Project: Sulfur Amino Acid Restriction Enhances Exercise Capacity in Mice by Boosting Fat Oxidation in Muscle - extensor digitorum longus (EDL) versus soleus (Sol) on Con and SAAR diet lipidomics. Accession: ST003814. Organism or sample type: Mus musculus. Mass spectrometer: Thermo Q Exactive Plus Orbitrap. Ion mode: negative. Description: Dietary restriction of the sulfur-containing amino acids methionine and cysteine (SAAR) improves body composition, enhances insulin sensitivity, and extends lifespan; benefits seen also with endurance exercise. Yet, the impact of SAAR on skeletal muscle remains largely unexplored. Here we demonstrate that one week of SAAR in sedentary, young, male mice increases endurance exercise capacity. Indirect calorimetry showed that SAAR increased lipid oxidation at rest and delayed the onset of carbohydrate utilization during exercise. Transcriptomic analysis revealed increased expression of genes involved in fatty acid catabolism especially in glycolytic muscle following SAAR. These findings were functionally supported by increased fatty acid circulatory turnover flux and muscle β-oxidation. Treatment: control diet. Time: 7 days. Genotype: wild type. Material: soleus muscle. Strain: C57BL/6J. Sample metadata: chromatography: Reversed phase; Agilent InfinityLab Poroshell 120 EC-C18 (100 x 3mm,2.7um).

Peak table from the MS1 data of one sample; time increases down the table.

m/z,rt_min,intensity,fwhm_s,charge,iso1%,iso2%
747.480,17.43,2.4e5,33,-,-,-
788.663,17.43,2.4e5,21,-,-,-
760.309,17.43,2.0e5,40,-,-,-
965.713,17.43,1.7e5,59,-,-,-
773.671,17.43,1.6e5,50,-,-,-
783.699,17.43,1.5e5,13,-,-,-
737.496,17.43,1.5e5,31,-,-,-
945.696,17.46,1.1e6,13,1,82,-
725.671,17.46,3.8e5,47,-,-,-
877.714,17.46,2.0e5,39,-,-,-
956.728,17.46,1.5e5,18,-,-,-
898.683,17.48,2.6e5,13,-,-,-
631.546,17.48,1.7e5,8,-,-,-
895.680,17.50,1.1e6,13,1,52,-
565.521,17.50,3.3e5,10,1,37,-
752.677,17.50,2.8e5,10,-,-,-
577.593,17.53,1.1e6,38,1,41,10
808.613,17.53,9.8e5,10,-,-,-
709.250,17.53,4.3e5,10,-,-,-
960.806,17.53,4.3e5,10,1,74,27
788.646,17.53,3.5e5,7,1,53,-
904.872,17.53,2.9e5,8,1,50,-
988.837,17.53,2.7e5,8,1,65,-
932.904,17.53,2.5e5,8,1,62,-
946.791,17.53,2.0e5,6,1,58,-
914.785,17.53,1.8e5,8,1,65,-
790.613,17.53,1.7e5,7,1,72,-
831.817,17.55,5.0e5,11,1,54,-
734.669,17.55,4.8e5,11,-,-,-
974.822,17.55,4.0e5,10,1,64,-
735.399,17.55,1.7e5,7,-,-,-
771.662,17.57,8.4e5,121,-,-,-
953.745,17.57,4.5e5,17,1,65,-
778.618,17.57,2.9e5,7,-,-,-
811.621,17.57,2.5e5,24,1,51,-
605.589,17.57,1.4e5,39,-,-,-
696.633,17.60,1.8e5,57,-,-,-
659.539,17.60,1.7e5,8,-,-,-
879.686,17.60,1.7e5,33,1,66,-
762.634,17.62,9.5e5,118,-,-,-
822.642,17.62,5.9e5,11,1,60,-
787.657,17.62,5.2e5,81,-,-,-
903.729,17.62,5.1e5,21,1,63,-
729.616,17.62,2.1e5,85,-,-,-
829.633,17.62,1.6e5,8,1,76,-
477.468,17.64,7.3e5,11,1,38,-
563.578,17.64,4.2e5,47,1,44,-
925.704,17.64,2.7e5,13,-,-,-
871.849,17.64,2.0e5,15,-,-,-
832.481,17.67,7.2e5,11,1,46,15
709.601,17.67,6.9e5,10,1,51,-
758.962,17.67,2.4e5,26,-,-,-
645.561,17.67,2.3e5,8,1,51,-
845.833,17.67,1.5e5,11,-,-,-
757.611,17.69,4.4e5,81,-,-,-
725.494,17.69,3.8e5,25,2,67,-
993.740,17.69,2.1e5,43,-,-,-
780.709,17.69,2.0e5,13,1,39,-
754.694,17.71,6.4e5,10,1,38,-
895.725,17.71,4.6e5,14,1,61,-
879.729,17.71,3.8e5,18,1,46,-
712.675,17.71,2.7e5,8,-,-,-
751.692,17.71,1.6e5,125,-,-,-
713.643,17.71,1.6e5,6,-,-,-
741.664,17.74,7.2e5,135,-,-,-
905.701,17.74,3.2e5,20,1,77,-
957.737,17.74,2.6e5,25,-,-,-
730.648,17.74,1.5e5,11,-,-,-
591.609,17.76,7.0e5,38,-,-,-
680.659,17.76,6.6e5,10,1,37,-
864.805,17.76,3.6e5,10,-,-,-
617.625,17.76,2.3e5,10,-,-,-
837.785,17.76,2.1e5,11,1,66,-
726.499,17.76,1.5e5,25,-,-,-
929.745,17.78,9.5e5,18,1,69,-
801.807,17.78,9.1e5,10,1,56,20
994.744,17.78,1.4e5,40,-,-,-
825.414,17.81,1.2e6,11,1,45,14
726.561,17.81,5.6e5,8,1,44,-
698.625,17.81,4.6e5,10,-,-,-
798.394,17.81,3.6e5,11,1,52,42
725.642,17.81,3.3e5,11,-,-,-
662.644,17.81,2.5e5,11,1,41,-
996.754,17.81,1.7e5,35,-,-,-
707.668,17.83,4.0e5,88,-,-,-
958.738,17.83,3.8e5,14,-,-,-
922.401,17.83,1.5e5,14,-,-,-
905.745,17.85,9.4e5,22,1,66,-
881.702,17.85,3.1e5,18,1,64,-
955.761,17.87,1.1e6,14,1,64,-
959.752,17.87,5.8e5,21,-,-,-
639.631,17.87,3.1e5,24,1,48,-
762.510,17.87,1.7e5,8,-,-,-
758.976,17.87,1.5e5,22,-,-,-
908.720,17.90,3.4e5,33,-,-,-
997.766,17.94,7.6e5,54,1,55,-
798.720,17.94,2.3e5,11,1,43,-
768.710,17.97,3.1e5,11,1,31,-
491.484,17.97,2.2e5,13,1,42,-
625.614,17.97,1.8e5,26,-,-,-
779.596,17.99,4.2e5,49,1,50,-
725.691,17.99,3.5e5,7,1,26,-
995.748,17.99,3.0e5,32,-,-,-
985.771,17.99,1.4e5,13,1,73,-
873.864,18.01,3.6e5,11,1,54,-
657.597,18.01,2.3e5,25,-,-,-
792.631,18.04,3.6e5,10,1,66,-
606.628,18.06,1.5e5,36,-,-,-
619.641,18.08,9.2e5,36,1,51,11
592.612,18.08,3.2e5,39,-,-,-
881.745,18.08,2.5e5,18,1,57,-
913.897,18.08,2.2e5,10,1,62,-
924.759,18.11,6.9e5,13,1,26,-
832.741,18.11,4.4e5,10,1,58,-
960.755,18.11,3.7e5,33,-,-,-
723.724,18.11,1.8e5,33,-,-,-
741.616,18.13,9.6e5,124,-,-,-
772.666,18.13,4.8e5,120,-,-,-
907.715,18.13,4.4e5,35,-,-,-
711.616,18.13,2.2e5,8,-,-,-
900.715,18.13,1.6e5,11,1,86,-
961.765,18.15,4.4e5,15,-,-,-
605.624,18.15,3.4e5,40,-,-,-
788.661,18.15,2.5e5,59,1,40,-
808.741,18.15,1.7e5,18,1,59,-
907.761,18.18,1.0e6,15,1,60,17
999.786,18.18,5.4e5,15,-,-,-
860.513,18.18,4.7e5,11,1,46,-
951.780,18.18,4.2e5,17,-,-,-
883.717,18.18,4.2e5,17,1,83,52
782.724,18.20,5.2e5,11,1,52,-
981.859,18.20,3.4e5,11,1,84,-
738.699,18.22,9.5e5,10,1,41,-
933.731,18.22,6.1e5,18,1,83,-
858.757,18.22,2.8e5,11,1,64,-
753.579,18.22,2.6e5,146,-,-,-
723.480,18.22,2.2e5,20,2,103,-
683.596,18.22,2.1e5,45,-,-,-
926.731,18.25,8.2e5,14,1,83,42
697.534,18.25,8.2e5,8,1,45,-
505.499,18.25,7.1e5,10,1,39,-
843.855,18.25,5.7e5,10,1,59,-
935.744,18.25,5.2e5,28,-,-,-
823.624,18.25,4.7e5,63,-,-,-
962.769,18.25,3.8e5,21,1,45,-
906.852,18.25,3.6e5,10,1,58,-
975.741,18.25,3.5e5,10,-,-,-
377.086,18.25,3.3e5,20,-,-,-
747.480,18.25,2.8e5,17,2,101,-
279.164,18.25,2.7e5,95,-,-,-
929.697,18.25,2.6e5,10,1,84,-
879.832,18.25,2.5e5,10,1,56,-
956.719,18.25,2.3e5,11,1,76,-
397.227,18.25,2.1e5,66,-,-,-
993.790,18.25,1.6e5,95,1,77,-
714.655,18.25,1.5e5,7,-,-,-
474.286,18.25,1.5e5,21,-,-,-
839.620,18.27,1.1e6,205,1,60,-
422.230,18.27,9.9e5,99,1,14,-
909.732,18.27,8.6e5,13,1,73,58
309.174,18.27,6.1e5,81,1,15,-
936.752,18.27,5.7e5,15,1,61,-
340.203,18.27,5.4e5,103,-,-,-
765.611,18.27,4.9e5,64,1,21,-
724.487,18.27,4.4e5,13,2,82,-
490.302,18.27,2.5e5,67,-,-,-
987.786,18.27,2.2e5,13,-,-,-
321.211,18.27,2.0e5,61,-,-,-
337.206,18.27,1.6e5,60,-,-,-
737.497,18.27,1.6e5,11,-,-,-
738.505,18.27,1.4e5,14,2,70,-
967.764,18.27,1.4e5,31,-,-,-
952.739,18.29,1.4e6,31,1,82,38
959.792,18.29,8.4e5,17,1,70,-
633.656,18.29,5.3e5,40,-,-,-
778.594,18.29,4.5e5,61,-,-,-
790.633,18.29,1.9e5,66,1,57,-
682.638,18.29,1.8e5,29,-,-,-
469.284,18.29,1.6e5,81,-,-,-
659.672,18.29,1.5e5,8,-,-,-
819.651,18.29,1.5e5,125,-,-,-
740.590,18.29,1.4e5,72,-,-,-
231.124,18.29,1.4e5,21,-,-,-
978.756,18.32,7.3e5,32,1,69,-
473.283,18.32,3.7e5,227,-,-,-
353.201,18.32,3.3e5,114,-,-,-
995.791,18.32,2.2e5,25,1,61,-
662.913,18.32,1.8e5,82,-,-,-
750.700,18.32,1.7e5,10,-,-,-
655.617,18.32,1.6e5,20,-,-,-
826.425,18.34,5.0e5,13,1,33,38
625.450,18.34,4.6e5,17,1,42,-
841.628,18.34,2.9e5,231,-,-,-
906.705,18.34,2.8e5,22,-,-,-
950.434,18.34,2.0e5,13,1,54,-
879.686,18.34,1.7e5,17,1,62,-
988.790,18.34,1.4e5,10,-,-,-
915.912,18.41,2.9e5,11,1,66,-
758.943,18.41,1.5e5,21,-,-,-
905.701,18.43,3.3e5,22,-,-,-
796.740,18.43,2.8e5,11,1,57,-
667.662,18.43,2.0e5,24,-,-,-
495.506,18.43,1.5e5,11,-,-,-
834.757,18.46,4.6e5,11,1,58,-
681.678,18.46,2.9e5,24,1,56,-
752.716,18.46,2.3e5,10,1,49,-
590.287,18.50,2.3e5,8,-,-,-
956.765,18.50,1.6e5,21,-,-,-
989.921,18.50,1.5e5,6,-,-,-
860.772,18.52,5.3e5,13,1,64,-
764.714,18.52,2.0e5,8,-,-,-
931.716,18.55,3.8e5,20,-,-,-
932.720,18.55,3.8e5,24,-,-,-
958.736,18.55,2.8e5,18,1,75,-
665.501,18.57,1.3e6,10,1,47,-
935.792,18.57,7.8e5,10,1,53,-
836.772,18.57,2.6e5,17,1,49,-
912.751,18.59,2.7e5,11,1,92,-
635.563,18.59,1.5e5,8,-,-,-
938.766,18.62,2.9e5,14,1,72,30
809.646,18.62,1.9e5,7,-,-,-
639.465,18.64,1.1e6,15,1,42,10
961.808,18.64,4.7e5,13,1,60,18
829.591,18.64,3.8e5,8,1,48,-
885.901,18.66,4.6e5,11,1,67,26
888.543,18.66,2.5e5,10,1,42,-
634.660,18.66,2.5e5,39,-,-,-
978.805,18.66,2.4e5,18,-,-,-
766.731,18.69,3.3e5,10,1,55,-
810.757,18.69,2.6e5,14,1,62,-
647.672,18.71,3.6e5,31,1,48,-
661.687,18.73,6.0e5,39,1,52,13
765.771,18.73,1.7e5,71,-,-,-
507.515,18.76,1.3e6,13,1,35,-
725.565,18.76,1.0e6,10,1,52,14
675.704,18.76,4.9e5,38,-,-,-
533.530,18.78,2.6e5,11,1,43,-
881.475,18.80,1.0e6,10,1,45,13
854.457,18.80,3.8e5,11,1,42,32
957.959,18.80,2.0e5,13,1,60,-
807.629,18.80,1.9e5,11,-,-,-
998.767,18.83,1.7e5,22,-,-,-
966.761,18.83,1.5e5,21,-,-,-
862.788,18.85,3.7e5,21,1,59,-
468.282,18.85,3.2e5,70,-,-,-
676.707,18.85,2.3e5,39,-,-,-
739.520,18.85,2.0e5,8,1,68,-
723.723,18.87,2.7e5,26,1,52,-
824.773,18.87,1.6e5,13,-,-,-
686.570,18.87,1.4e5,68,-,-,-
463.284,18.90,2.8e5,71,-,-,-
709.709,18.90,2.2e5,26,-,-,-
843.709,18.90,2.0e5,18,1,56,-
780.747,18.90,1.8e5,15,-,-,-
957.778,18.90,1.6e5,13,-,-,-
719.617,18.90,1.5e5,78,-,-,-
693.554,18.90,1.4e5,74,-,-,-
653.481,18.92,1.1e6,18,1,46,11
833.644,18.92,5.9e5,10,1,59,44
413.155,18.92,3.2e5,52,-,-,-
453.205,18.92,2.6e5,42,-,-,-
501.206,18.92,2.4e5,38,-,-,-
888.804,18.92,2.3e5,11,1,69,-
795.592,18.92,1.4e5,22,-,-,-
396.147,18.92,1.4e5,47,-,-,-
883.660,18.94,3.2e5,18,1,71,47
733.566,18.94,1.9e5,52,-,-,-
774.638,18.94,1.5e5,77,-,-,-
535.546,18.97,5.6e5,28,1,52,-
337.312,18.97,1.4e5,220,-,-,-
411.158,18.99,1.0e6,64,1,26,-
726.638,18.99,7.4e5,68,-,-,-
718.575,18.99,6.1e5,66,-,-,-
659.551,18.99,1.5e5,85,-,-,-
455.166,18.99,1.5e5,63,-,-,-
870.728,19.01,2.8e5,18,-,-,-
883.715,19.01,1.6e5,7,-,-,-
731.611,19.01,1.5e5,32,-,-,-
907.762,19.01,1.4e5,10,1,67,-
859.659,19.04,1.2e6,10,1,62,44
909.675,19.04,6.8e5,17,1,73,52
927.948,19.04,2.8e5,13,1,73,-
598.517,19.04,1.8e5,47,-,-,-
933.678,19.04,1.5e5,8,1,74,-
868.563,19.04,1.4e5,33,-,-,-
840.535,19.04,1.4e5,26,-,-,-
794.762,19.06,2.0e5,7,-,-,-
693.531,19.08,6.6e5,7,1,62,-
869.725,19.08,4.2e5,15,-,-,-
933.776,19.08,3.5e5,11,1,68,-
689.719,19.08,2.7e5,27,1,54,-
838.788,19.08,1.5e5,10,-,-,-
668.500,19.11,3.2e5,14,-,-,-
809.644,19.11,2.1e5,7,-,-,-
626.549,19.11,1.7e5,36,-,-,-
699.620,19.13,7.4e5,38,1,50,-
895.741,19.13,3.8e5,14,1,51,-
549.562,19.15,8.3e5,28,1,46,-
959.792,19.15,3.0e5,8,1,60,-
441.265,19.15,1.6e5,63,-,-,-
959.692,19.15,1.6e5,6,1,82,-
835.660,19.18,8.3e5,7,1,59,39
667.497,19.18,5.9e5,14,-,-,-
703.735,19.18,5.0e5,32,1,60,-
691.556,19.18,4.9e5,52,1,46,-
526.253,19.18,2.4e5,88,-,-,-
804.366,19.18,1.6e5,18,-,-,-
845.725,19.20,4.5e5,15,1,62,-
717.750,19.20,4.0e5,27,1,49,-
571.498,19.20,1.5e5,35,-,-,-
909.507,19.22,5.1e5,11,1,45,-
938.709,19.22,4.8e5,10,1,56,-
935.736,19.27,5.1e5,13,1,67,-
935.690,19.27,4.9e5,11,1,67,53
871.741,19.29,9.4e5,15,1,64,-
885.720,19.29,5.0e5,10,1,51,-
959.736,19.32,1.6e5,10,1,77,-
423.260,19.32,1.4e5,25,-,-,-
395.228,19.32,1.4e5,28,-,-,-
955.845,19.34,2.7e5,42,-,-,-
897.756,19.36,4.4e5,14,1,67,20
935.791,19.36,2.1e5,8,1,72,-
969.996,19.36,1.6e5,8,1,72,-
961.706,19.38,3.0e5,8,1,73,43
983.875,19.38,2.1e5,49,1,68,-
304.707,19.38,1.5e5,99,-,-,-
789.634,19.38,1.4e5,18,-,-,-
911.735,19.41,1.3e6,8,1,58,20
563.578,19.41,2.7e5,14,1,42,-
985.750,19.41,2.0e5,7,1,77,-
989.803,19.41,1.6e5,11,1,64,-
746.784,19.41,1.5e5,25,-,-,-
956.849,19.43,1.9e5,35,-,-,-
242.176,19.48,1.2e6,106,-,-,-
745.781,19.48,2.5e5,35,-,-,-
299.259,19.48,2.4e5,117,-,-,-
940.723,19.50,3.4e5,10,1,57,-
507.281,19.52,1.5e5,77,-,-,-
228.161,19.55,1.8e5,85,-,-,-
345.156,19.57,3.3e5,81,-,-,-
961.751,19.57,3.3e5,14,1,73,-
873.756,19.57,3.1e5,13,1,58,-
577.593,19.57,3.0e5,17,1,49,-
331.177,19.57,2.5e5,81,-,-,-
449.240,19.57,2.2e5,75,-,-,-
505.266,19.57,1.7e5,78,-,-,-
887.735,19.59,7.6e5,8,1,58,-
863.691,19.59,5.3e5,8,1,62,46
759.796,19.59,1.6e5,29,1,66,-
491.287,19.62,1.4e5,78,-,-,-
733.628,19.64,9.6e5,10,1,53,15
934.565,19.64,4.2e5,14,1,54,-
329.161,19.66,3.9e5,82,1,17,-
987.766,19.66,2.6e5,8,1,66,-
235.134,19.66,1.7e5,77,-,-,-
899.772,19.66,1.5e5,15,1,72,-
503.286,19.66,1.4e5,70,-,-,-
889.706,19.69,9.1e5,10,1,66,45
431.229,19.69,3.3e5,80,-,-,-
403.198,19.69,2.4e5,84,-,-,-
491.250,19.69,1.7e5,70,-,-,-
443.229,19.69,1.4e5,80,-,-,-
489.271,19.71,2.1e5,75,-,-,-
250.145,19.76,1.9e5,77,-,-,-
915.721,19.83,1.1e6,11,1,65,49
699.602,19.83,2.6e5,68,-,-,-
465.235,19.83,1.8e5,80,-,-,-
942.738,19.85,2.1e5,13,1,60,-
271.119,19.87,4.0e5,92,-,-,-
373.187,19.87,3.4e5,74,-,-,-
241.083,19.87,1.6e5,66,-,-,-
963.766,19.90,2.7e5,10,1,67,-
965.781,19.90,2.5e5,10,1,52,-
889.750,19.92,5.7e5,8,1,64,-
865.706,19.92,2.7e5,7,1,68,45
391.198,19.92,2.4e5,75,-,-,-
415.234,19.92,2.3e5,75,-,-,-
355.177,19.92,1.5e5,84,-,-,-
375.202,19.94,2.0e5,77,-,-,-
989.781,19.94,1.5e5,14,1,73,-
891.722,19.99,5.3e5,10,1,72,45
750.985,19.99,1.5e5,59,-,-,-
748.987,20.01,4.0e5,64,-,-,-
746.992,20.04,1.6e5,59,-,-,-
341.109,20.06,4.9e5,78,-,-,-
962.596,20.06,2.0e5,11,1,52,-
651.521,20.06,1.8e5,22,1,40,-
233.155,20.08,9.0e5,81,1,18,-
761.660,20.08,8.8e5,8,1,59,17
677.537,20.13,2.2e5,21,-,-,-
371.208,20.15,1.4e5,89,-,-,-
917.737,20.18,1.3e6,11,1,65,42
430.341,20.18,2.3e5,74,-,-,-
944.755,20.20,4.5e5,8,1,67,25
432.340,20.20,2.5e5,73,-,-,-
461.313,20.20,2.1e5,77,-,-,-
467.250,20.20,1.4e5,77,-,-,-
249.150,20.22,5.8e5,88,-,-,-
967.797,20.22,4.6e5,10,1,76,29
943.752,20.22,3.4e5,7,-,-,-
